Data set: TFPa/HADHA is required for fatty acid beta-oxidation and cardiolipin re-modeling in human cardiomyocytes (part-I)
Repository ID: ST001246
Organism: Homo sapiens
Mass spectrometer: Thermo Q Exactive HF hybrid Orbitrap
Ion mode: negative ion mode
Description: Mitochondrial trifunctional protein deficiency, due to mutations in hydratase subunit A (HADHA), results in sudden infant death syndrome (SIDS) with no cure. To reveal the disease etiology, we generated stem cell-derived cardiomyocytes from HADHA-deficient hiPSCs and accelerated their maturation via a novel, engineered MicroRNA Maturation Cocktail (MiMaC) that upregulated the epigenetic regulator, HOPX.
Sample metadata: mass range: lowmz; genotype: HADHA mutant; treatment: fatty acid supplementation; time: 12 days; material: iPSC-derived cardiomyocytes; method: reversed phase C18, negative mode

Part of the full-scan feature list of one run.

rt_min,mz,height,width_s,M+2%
6.12,212.927,1.8e5,10,-
6.12,786.529,1.4e5,3,-
6.12,842.630,1.4e5,3,-
6.13,611.490,5.7e5,7,-
6.13,818.592,1.6e5,3,-
6.13,345.138,1.6e5,4,-
6.14,212.052,1.9e5,2,-
6.14,405.304,1.5e5,2,-
6.15,625.506,1.4e6,9,-
6.15,152.635,2.5e5,4,-
6.15,649.553,2.5e5,4,-
6.15,156.143,2.0e5,5,-
6.15,136.891,1.9e5,5,-
6.15,156.390,1.8e5,4,-
6.15,152.639,1.5e5,4,-
6.16,156.139,3.9e5,4,-
6.16,834.565,2.3e5,3,-
6.16,612.493,2.0e5,6,-
6.16,114.935,1.9e5,5,-
6.16,212.131,8.3e5,17,-
6.16,212.056,2.8e5,5,-
6.18,714.544,4.5e5,5,-
6.18,188.140,2.7e5,5,-
6.18,880.646,1.8e5,3,-
6.18,188.145,1.6e5,5,-
6.19,186.144,2.3e5,5,-
6.19,844.482,2.3e5,5,-
6.19,852.487,1.9e5,5,-
6.19,186.139,4.1e5,5,-
6.19,817.617,3.0e5,4,-
6.19,814.643,2.5e5,4,-
6.19,713.537,2.5e5,9,-
6.19,584.519,2.4e5,4,-
6.19,790.598,2.3e5,6,-
6.19,619.462,2.0e5,20,-
6.19,186.390,1.8e5,4,-
6.19,800.628,1.4e5,3,-
6.19,188.391,1.4e5,5,-
6.20,826.559,5.3e5,7,-
6.20,782.572,4.7e5,4,-
6.20,870.624,2.7e5,10,-
6.20,577.415,2.6e5,24,-
6.20,764.560,1.6e5,2,-
6.21,697.437,2.4e5,4,-
6.22,212.020,7.4e5,2,-
6.22,844.607,5.7e5,6,-
6.22,812.544,2.6e5,5,-
6.22,239.095,1.4e5,6,-
6.22,820.587,1.2e6,4,14
6.22,116.927,4.3e5,8,-
6.22,394.263,4.1e5,21,-
6.22,627.477,3.9e5,3,-
6.22,139.006,3.6e5,14,-
6.22,325.184,3.2e5,6,-
6.22,493.360,3.1e5,21,-
6.22,507.375,3.0e5,22,-
6.22,156.980,2.7e5,25,-
6.22,136.891,2.4e5,2,-
6.22,286.112,2.3e5,20,-
6.22,212.055,2.1e5,4,-
6.22,279.233,2.1e5,17,-
6.22,311.169,1.7e5,13,-
6.22,212.100,1.6e5,19,-
6.22,160.973,1.4e5,3,-
6.22,339.200,1.4e5,3,-
6.22,116.920,1.4e5,2,-
6.22,654.496,1.3e5,3,-
6.23,297.244,1.4e5,6,-
6.25,636.558,1.4e6,4,7
6.25,650.574,1.2e6,4,9
6.25,889.703,5.0e5,4,-
6.25,898.655,3.4e5,5,-
6.25,857.677,2.9e5,4,-
6.25,875.688,2.4e5,3,-
6.25,142.040,2.3e5,19,-
6.25,869.648,1.8e5,4,-
6.25,751.545,1.8e5,4,-
6.25,884.639,1.7e5,2,-
6.25,866.673,1.6e5,3,-
6.25,790.554,1.4e5,2,-
6.25,842.589,1.4e5,5,-
6.26,626.530,4.7e5,3,-
6.26,653.551,4.5e5,4,10
6.26,804.615,2.9e5,2,-
6.26,882.661,2.4e5,4,-
6.26,676.590,2.1e5,6,-
6.26,756.583,2.0e5,4,-
6.26,842.630,1.6e5,2,-
6.27,114.935,1.9e5,5,-
6.27,208.350,1.5e5,2,-
6.28,212.016,8.3e5,4,-
6.28,662.574,2.3e5,4,-
6.28,202.987,1.4e5,4,-
6.29,794.572,8.2e5,9,-
6.29,653.493,1.3e5,3,-
6.31,841.577,2.0e5,6,-
6.31,134.894,8.4e5,4,-
6.31,860.581,5.2e5,6,-
6.31,878.503,4.0e5,4,29
6.31,194.644,3.7e5,5,-
6.31,830.630,3.2e5,5,-
6.31,136.891,2.9e5,4,-
6.31,194.650,2.0e5,5,-
6.31,194.895,1.7e5,5,-
6.32,158.938,1.4e5,4,-
6.33,215.900,1.5e5,14,-
6.34,212.020,6.9e5,4,-
6.34,208.354,1.4e5,8,-
6.34,212.056,2.0e5,6,-
6.34,847.567,1.9e5,9,-
6.34,705.580,1.3e5,3,-
6.35,119.024,2.6e5,16,-
6.35,255.073,1.6e5,11,-
6.36,159.067,1.7e5,20,-
6.37,344.136,1.2e6,44,-
6.37,609.559,3.7e5,3,-
6.37,688.590,3.7e5,3,-
6.37,302.089,3.5e5,20,-
6.37,623.574,3.1e5,3,-
6.37,846.564,3.1e5,6,-
6.37,702.605,3.0e5,4,-
6.37,212.093,2.9e5,59,-
6.37,420.323,2.2e5,11,-
6.37,834.565,2.2e5,3,-
6.37,294.179,2.0e5,4,-
6.37,805.595,1.9e5,5,-
6.37,605.447,1.8e5,3,-
6.37,368.247,1.7e5,9,-
6.37,379.269,1.6e5,2,-
6.37,369.159,1.4e5,2,-
6.37,341.128,1.3e5,6,-
6.37,898.656,1.3e6,3,15
6.37,612.558,8.1e5,4,-
6.37,626.574,7.9e5,4,-
6.37,792.615,6.3e5,4,-
6.37,884.640,4.7e5,3,-
6.37,766.577,4.5e5,4,-
6.37,1192.796,3.7e5,3,10
6.37,727.553,2.2e5,5,-
6.37,1132.774,2.1e5,4,-
6.37,630.552,1.7e5,3,-
6.37,155.070,1.5e5,11,-
6.37,473.283,1.5e5,13,-
6.37,658.401,1.3e5,3,-
6.38,211.228,1.8e5,5,-
6.38,212.926,1.7e5,6,-
6.40,529.463,9.3e5,5,8
6.40,629.548,3.2e5,4,-
6.40,1166.779,2.0e5,4,-
6.41,112.984,2.4e5,13,-
6.41,331.267,2.1e5,10,-
6.42,832.646,3.2e5,5,14
6.42,725.606,1.8e5,4,-
6.42,698.587,1.3e5,4,-
6.43,139.006,3.3e5,7,-
6.43,722.632,1.5e5,4,-
6.43,708.616,1.4e5,5,-
6.44,212.134,6.3e5,5,-
6.44,784.548,1.8e5,4,-
6.44,202.987,1.5e5,8,-
6.44,818.630,1.5e5,5,-
6.44,367.244,5.9e5,19,-
6.44,116.927,4.8e5,17,-
6.44,690.541,3.8e5,5,-
6.44,369.241,2.4e5,11,-
6.44,146.965,2.0e5,7,-
6.44,823.606,1.6e5,4,-
6.44,739.554,1.4e5,4,-
6.44,699.591,1.4e5,4,-
6.45,139.006,4.1e5,5,-
6.46,212.015,6.7e5,2,-
6.46,114.935,2.1e5,12,-
6.46,403.307,1.5e5,12,-
6.47,134.894,8.4e5,4,-
6.47,810.565,5.3e5,5,-
6.47,136.891,2.9e5,4,-
6.47,182.140,2.0e5,5,-
6.47,688.590,1.7e5,4,-
6.47,828.487,1.6e5,4,-
6.47,791.557,1.4e5,3,-
6.47,819.638,1.4e5,10,-
6.48,212.019,8.1e5,6,-
6.48,212.128,4.9e5,2,-
6.48,423.421,1.9e5,5,-
6.48,638.573,1.8e5,4,-
6.49,766.577,5.8e5,5,15
6.49,796.551,3.0e5,4,-
6.49,878.592,2.8e5,4,-
6.49,624.558,1.9e5,4,-
6.50,864.576,1.6e5,4,-
6.50,612.558,3.8e5,4,-
6.51,626.574,4.4e5,5,-
6.51,211.227,2.5e5,5,-
6.51,212.927,2.4e5,5,-
6.51,212.097,2.0e5,8,-
6.51,702.604,1.8e5,4,-
6.51,563.399,1.5e5,4,-
6.51,629.548,1.5e5,5,-
6.52,272.096,2.0e5,20,-
6.52,212.049,1.4e5,10,-
